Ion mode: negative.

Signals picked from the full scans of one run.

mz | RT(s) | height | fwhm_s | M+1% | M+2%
619.104 | 280 | 3.0e1 | 5 | - | -
206.085 | 280 | 2.5e1 | 4 | - | -
237.048 | 280 | 1.4e1 | 3 | - | -
339.131 | 280 | 7.1e0 | 3 | - | -
795.251 | 281 | 1.2e1 | 5 | - | -
223.071 | 281 | 1.0e1 | 4 | - | -
174.877 | 281 | 9.1e0 | 4 | - | -
720.049 | 281 | 1.5e1 | 4 | - | -
173.874 | 282 | 8.0e0 | 4 | - | -
620.128 | 282 | 7.1e1 | 4 | - | -
359.149 | 282 | 6.8e1 | 4 | - | -
739.242 | 283 | 8.5e0 | 4 | - | -
190.928 | 283 | 7.0e0 | 6 | - | -
753.251 | 283 | 2.4e1 | 4 | - | -
162.988 | 283 | 1.1e1 | 6 | - | -
595.214 | 283 | 1.0e1 | 4 | - | -
161.049 | 284 | 2.1e1 | 3 | - | -
183.014 | 284 | 1.8e1 | 12 | - | -
535.158 | 284 | 1.7e1 | 4 | - | -
634.275 | 284 | 7.1e0 | 3 | - | -
719.287 | 285 | 1.2e1 | 5 | - | -
771.241 | 285 | 1.3e1 | 6 | - | -
977.304 | 286 | 2.0e1 | 3 | - | -
555.220 | 286 | 1.8e1 | 3 | - | -
1003.386 | 286 | 8.0e0 | 3 | - | -
207.014 | 287 | 4.1e1 | 5 | - | -
586.213 | 287 | 1.3e1 | 5 | - | -
717.284 | 287 | 7.3e1 | 8 | - | -
585.201 | 287 | 4.0e1 | 5 | - | -
535.180 | 287 | 3.1e1 | 4 | - | -
262.862 | 287 | 6.1e0 | 5 | - | -
807.281 | 288 | 2.3e1 | 8 | - | -
183.021 | 288 | 1.9e1 | 4 | - | -
575.110 | 288 | 1.8e1 | 4 | - | -
371.118 | 288 | 5.9e1 | 5 | - | -
562.071 | 288 | 5.2e1 | 4 | - | -
907.336 | 288 | 2.8e1 | 4 | - | -
604.060 | 289 | 6.0e1 | 3 | - | -
387.167 | 289 | 5.0e1 | 4 | - | -
195.070 | 289 | 3.8e1 | 3 | - | -
